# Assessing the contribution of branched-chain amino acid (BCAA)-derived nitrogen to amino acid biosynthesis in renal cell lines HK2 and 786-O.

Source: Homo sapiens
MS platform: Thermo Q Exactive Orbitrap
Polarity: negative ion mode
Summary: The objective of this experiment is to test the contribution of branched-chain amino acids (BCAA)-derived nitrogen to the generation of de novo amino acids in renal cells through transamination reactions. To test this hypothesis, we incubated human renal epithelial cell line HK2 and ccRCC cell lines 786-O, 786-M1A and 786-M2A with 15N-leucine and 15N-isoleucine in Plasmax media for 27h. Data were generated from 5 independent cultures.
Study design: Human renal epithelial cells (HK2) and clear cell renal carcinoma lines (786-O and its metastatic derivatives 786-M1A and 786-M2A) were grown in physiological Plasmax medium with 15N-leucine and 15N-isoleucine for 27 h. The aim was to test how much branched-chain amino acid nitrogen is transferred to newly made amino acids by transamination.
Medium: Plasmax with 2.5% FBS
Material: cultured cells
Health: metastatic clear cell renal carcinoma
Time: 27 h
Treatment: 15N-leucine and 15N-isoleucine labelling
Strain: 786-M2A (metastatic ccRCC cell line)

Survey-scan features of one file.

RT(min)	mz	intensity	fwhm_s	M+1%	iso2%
13.66	191.041	6.6e4	15	-	-
13.68	103.999	5.0e5	15	-	-
13.68	190.992	1.9e5	25	-	-
13.68	192.919	1.5e5	220	-	-
13.68	223.028	6.6e4	14	-	-
13.68	161.045	6.3e4	14	-	-
13.71	105.936	7.4e5	32	-	-
13.71	80.917	2.3e5	6	-	-
13.71	94.992	2.0e5	5	-	-
13.71	96.973	8.0e4	19	-	-
13.73	304.078	8.8e4	9	-	-
13.75	78.959	7.7e5	13	-	-
13.75	117.019	2.2e5	99	-	-
13.75	80.965	2.2e5	239	-	-
13.77	121.029	7.6e5	16	-	-
13.77	125.900	1.8e5	9	-	-
13.77	78.919	1.7e5	9	-	-
13.77	154.998	9.6e4	13	-	-
13.79	153.067	8.6e5	6	-	-
13.79	147.030	2.4e5	51	-	-
13.79	251.961	1.4e5	22	-	-
13.79	504.944	6.4e4	25	-	-
13.81	96.977	2.0e5	14	-	-
13.81	114.936	8.9e4	89	-	-
13.81	177.092	8.8e4	148	-	-
13.81	190.989	8.1e4	16	-	-
13.81	174.012	6.0e4	24	-	-
13.81	213.186	5.5e4	154	-	-
13.83	85.029	2.6e5	15	-	-
13.83	125.900	1.8e5	11	-	-
13.83	99.926	1.3e5	22	-	-
13.83	505.928	9.4e4	28	-	-
13.85	103.999	4.9e5	17	-	-
13.85	483.958	3.6e5	35	25	-
13.85	248.023	2.6e5	13	13	-
13.85	76.970	1.9e5	24	-	-
13.85	204.033	1.3e5	13	-	-
13.85	506.928	6.2e4	24	-	-
13.87	422.087	1.4e5	10	-	-
13.89	121.029	6.9e5	10	-	-
13.89	504.928	2.6e5	29	-	-
13.89	442.016	1.1e5	37	-	-
13.89	135.056	7.4e4	14	-	-
13.94	78.959	6.5e5	14	-	-
13.94	78.919	1.9e5	8	-	-
13.94	191.012	1.6e5	9	-	-
13.94	300.884	1.1e5	82	-	-
13.94	294.179	6.4e4	216	-	-
13.94	96.973	6.3e4	15	-	-
13.96	219.166	9.2e4	97	-	-
13.96	256.236	7.6e4	5	-	-
13.96	159.066	6.5e4	77	-	-
13.98	239.140	4.4e5	247	-	-
13.98	96.960	3.0e5	12	-	-
13.98	80.012	2.1e5	38	-	-
13.98	294.867	7.6e4	65	-	-
14.00	254.882	2.5e5	69	-	-
14.00	252.884	2.5e5	64	-	-
14.00	96.977	2.0e5	14	-	-
14.00	330.861	1.2e5	39	-	-
14.00	289.009	5.5e4	8	-	-
14.02	94.993	2.3e5	18	-	-
14.02	402.994	1.6e5	34	-	-
14.02	161.045	6.9e4	35	-	-
14.04	105.936	6.7e5	14	-	-
14.04	123.902	5.2e5	48	-	-
14.04	138.019	4.3e5	15	-	-
14.04	95.980	3.3e5	32	-	-
14.04	107.934	3.3e5	45	-	-
14.04	350.860	2.6e5	55	26	12
14.04	80.917	2.4e5	23	-	-
14.04	78.919	1.9e5	8	-	-
14.04	194.902	1.4e5	14	-	-
14.04	601.008	1.0e5	10	26	-
14.04	113.024	5.9e4	99	-	-
14.06	273.883	3.5e5	97	-	-
14.06	313.931	3.0e5	89	-	-
14.06	332.859	1.1e5	53	-	-
14.06	194.896	6.1e4	32	-	-
14.08	121.029	6.9e5	13	-	-
14.11	96.973	5.5e4	32	-	-
14.15	129.092	5.1e5	9	-	-
14.15	117.928	2.8e5	46	-	-
14.15	78.919	2.1e5	13	-	-
14.17	154.947	3.5e5	24	-	-
14.17	125.900	1.8e5	25	-	-
14.22	235.953	3.8e5	126	-	-
14.24	99.926	1.4e5	17	-	-
14.24	382.821	5.7e4	9	-	-
14.24	251.469	5.6e4	26	-	-
14.26	138.019	4.5e5	30	-	-
14.26	96.009	1.6e5	14	-	-
14.28	121.029	6.6e5	14	-	-
14.28	80.917	2.2e5	14	-	-
14.30	481.977	3.7e5	47	-	-
14.30	94.993	2.9e5	17	-	-
14.30	146.966	2.7e5	13	-	-
14.32	101.024	2.0e5	34	-	-
14.32	131.082	1.3e5	18	-	-
14.34	105.936	6.1e5	31	-	-
14.34	76.970	2.0e5	19	-	-
14.36	96.977	2.2e5	21	-	-
14.39	132.923	7.7e4	179	-	-
14.43	80.917	2.3e5	12	-	-
14.45	125.900	1.5e5	5	-	-
14.47	258.891	1.0e5	164	-	-
14.47	134.894	6.6e4	98	-	-
14.47	188.092	5.8e4	182	-	-
14.50	154.947	4.5e5	21	-	-
14.54	121.029	7.0e5	13	-	-
14.54	146.966	4.2e5	34	-	-
14.54	338.988	2.9e5	91	-	-
14.54	118.918	1.4e5	40	-	-
14.56	266.740	5.3e4	181	-	-
14.58	117.928	3.7e5	28	-	-
14.58	95.980	3.1e5	16	-	-
14.58	89.024	2.3e5	119	-	-
14.60	209.009	1.5e5	15	-	-
14.63	110.025	8.2e4	132	-	-
14.65	80.917	2.3e5	8	-	-
14.65	96.977	2.2e5	18	-	-
14.65	270.888	8.9e4	102	-	-
14.67	121.029	6.7e5	12	-	-
14.67	78.919	1.9e5	13	-	-
14.67	303.048	1.8e5	10	-	-
14.67	125.900	1.7e5	19	-	-
14.67	216.051	1.3e5	10	-	-
14.69	321.059	8.1e5	10	15	4
14.69	192.911	4.6e5	122	-	-
14.69	78.959	3.5e5	10	-	-
14.69	94.993	3.3e5	23	-	-
14.69	101.024	2.0e5	17	-	-
14.69	114.934	1.7e5	188	-	-
14.69	274.880	1.5e5	94	-	-
14.69	159.527	1.2e5	10	-	-
14.69	240.051	1.2e5	12	18	-
14.71	138.019	4.3e5	5	-	-
14.71	342.044	1.8e5	12	-	-
14.71	110.025	1.0e5	13	-	-
14.73	143.915	2.5e5	243	-	-
14.73	96.009	1.8e5	30	-	-
14.73	142.917	1.7e5	239	-	-
14.75	118.927	9.4e4	114	-	-
14.78	154.947	4.8e5	23	-	-
14.78	123.902	4.6e5	16	-	-
14.78	196.903	3.5e5	125	-	-
14.78	107.934	3.1e5	7	-	-
14.78	76.970	2.3e5	65	-	-
14.78	149.060	5.8e4	210	-	-
14.80	78.919	1.9e5	18	-	-
14.80	96.985	6.9e4	256	-	-
14.82	80.917	2.3e5	10	-	-
14.86	125.900	1.7e5	12	-	-
14.88	99.926	1.4e5	9	-	-
14.90	170.082	7.1e4	225	-	-
14.93	155.947	5.9e4	151	-	-
14.95	105.936	6.0e5	18	-	-
14.95	138.019	4.4e5	20	-	-
14.95	232.924	3.8e5	177	-	-
14.95	95.980	3.2e5	10	-	-
14.95	543.951	5.8e4	19	-	-
14.97	123.902	3.9e5	6	-	-
14.97	107.934	3.0e5	17	-	-
14.99	194.897	5.7e4	52	-	-
15.01	521.983	2.1e5	67	-	-
15.03	485.198	9.7e4	16	20	-
15.03	252.485	7.5e4	9	-	-
15.10	125.900	1.6e5	8	-	-
15.14	96.978	2.2e5	7	-	-
15.17	105.936	5.9e5	16	-	-
15.19	121.029	6.5e5	4	-	-
15.19	80.917	2.0e5	6	-	-
15.19	125.900	1.5e5	8	-	-
15.21	146.966	6.4e5	34	-	-
15.21	95.980	3.4e5	45	-	-
15.21	80.012	2.1e5	41	-	-
15.21	96.960	1.5e5	17	-	-
15.21	154.037	6.4e4	209	-	-
15.23	84.009	7.3e5	197	-	-
15.23	173.957	3.0e5	190	17	-
15.23	101.024	2.0e5	30	-	-
15.23	99.926	1.3e5	10	-	-
15.25	240.143	6.8e4	46	-	-
15.27	96.977	2.2e5	19	-	-
15.27	78.919	1.7e5	22	-	-
15.27	280.873	1.0e5	151	-	-
15.27	233.924	6.6e4	132	-	-
15.29	123.902	4.6e5	27	-	-
15.29	125.900	1.9e5	20	-	-
15.29	164.035	1.8e5	218	-	-
15.29	238.127	1.3e5	247	-	-
15.29	93.019	1.2e5	291	-	-
15.32	174.954	1.9e5	200	-	-
15.36	121.029	6.7e5	19	-	-
15.36	94.993	4.7e5	13	-	-
15.36	96.009	1.7e5	39	-	-
15.36	99.926	1.2e5	9	-	-
15.38	129.092	5.2e5	14	-	-
15.44	105.936	7.1e5	26	-	-
15.47	101.024	2.1e5	13	-	-
